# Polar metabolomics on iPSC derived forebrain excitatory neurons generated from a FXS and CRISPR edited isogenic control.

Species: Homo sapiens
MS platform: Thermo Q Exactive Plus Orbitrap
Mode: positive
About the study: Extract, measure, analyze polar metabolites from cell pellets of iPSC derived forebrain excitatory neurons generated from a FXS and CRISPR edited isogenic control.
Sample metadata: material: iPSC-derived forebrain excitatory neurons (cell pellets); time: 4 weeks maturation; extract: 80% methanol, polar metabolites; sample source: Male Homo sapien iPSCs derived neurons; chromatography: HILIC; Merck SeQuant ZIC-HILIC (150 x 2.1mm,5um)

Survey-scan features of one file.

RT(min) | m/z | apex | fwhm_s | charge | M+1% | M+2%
8.00 | 109.101 | 4.0e4 | 25 | - | - | -
8.02 | 70.066 | 3.9e5 | 14 | - | - | -
8.02 | 121.063 | 3.9e5 | 14 | - | - | -
8.02 | 203.052 | 3.9e5 | 16 | - | - | -
8.02 | 125.071 | 3.6e5 | 19 | - | - | -
8.02 | 214.067 | 2.9e5 | 14 | - | - | -
8.02 | 380.151 | 2.8e5 | 12 | 1 | 33 | -
8.02 | 106.087 | 2.6e5 | 22 | - | - | -
8.02 | 279.170 | 2.1e5 | 17 | - | - | -
8.02 | 396.128 | 2.0e5 | 14 | - | - | -
8.02 | 143.082 | 1.7e5 | 26 | - | - | -
8.02 | 251.017 | 1.4e5 | 14 | - | - | -
8.02 | 102.059 | 1.4e5 | 10 | - | - | -
8.02 | 182.085 | 1.2e5 | 26 | - | - | -
8.02 | 183.149 | 1.2e5 | 36 | - | - | -
8.02 | 252.144 | 1.1e5 | 14 | - | - | -
8.02 | 215.094 | 1.0e5 | 39 | - | - | -
8.02 | 196.039 | 1.0e5 | 13 | - | - | -
8.02 | 317.025 | 9.9e4 | 13 | - | - | -
8.02 | 251.054 | 9.4e4 | 14 | - | - | -
8.02 | 103.052 | 8.8e4 | 12 | - | - | -
8.02 | 149.082 | 6.5e4 | 9 | - | - | -
8.02 | 102.045 | 6.2e4 | 7 | - | - | -
8.02 | 216.007 | 6.1e4 | 6 | - | - | -
8.02 | 446.109 | 5.6e4 | 9 | - | - | -
8.02 | 565.155 | 5.2e4 | 10 | - | - | -
8.02 | 253.012 | 4.8e4 | 7 | - | - | -
8.02 | 204.123 | 4.3e4 | 29 | - | - | -
8.02 | 252.048 | 4.0e4 | 9 | - | - | -
8.02 | 210.197 | 3.8e4 | 19 | - | - | -
8.04 | 140.068 | 5.1e5 | 16 | - | - | -
8.04 | 230.045 | 3.9e5 | 13 | - | - | -
8.04 | 297.111 | 2.9e5 | 13 | - | - | -
8.04 | 102.052 | 1.8e5 | 6 | - | - | -
8.04 | 292.102 | 1.8e5 | 23 | - | - | -
8.04 | 190.051 | 1.4e5 | 13 | - | - | -
8.04 | 261.087 | 1.4e5 | 12 | - | - | -
8.04 | 232.081 | 1.4e5 | 14 | - | - | -
8.04 | 295.043 | 1.1e5 | 10 | - | - | -
8.04 | 75.058 | 1.1e5 | 13 | - | - | -
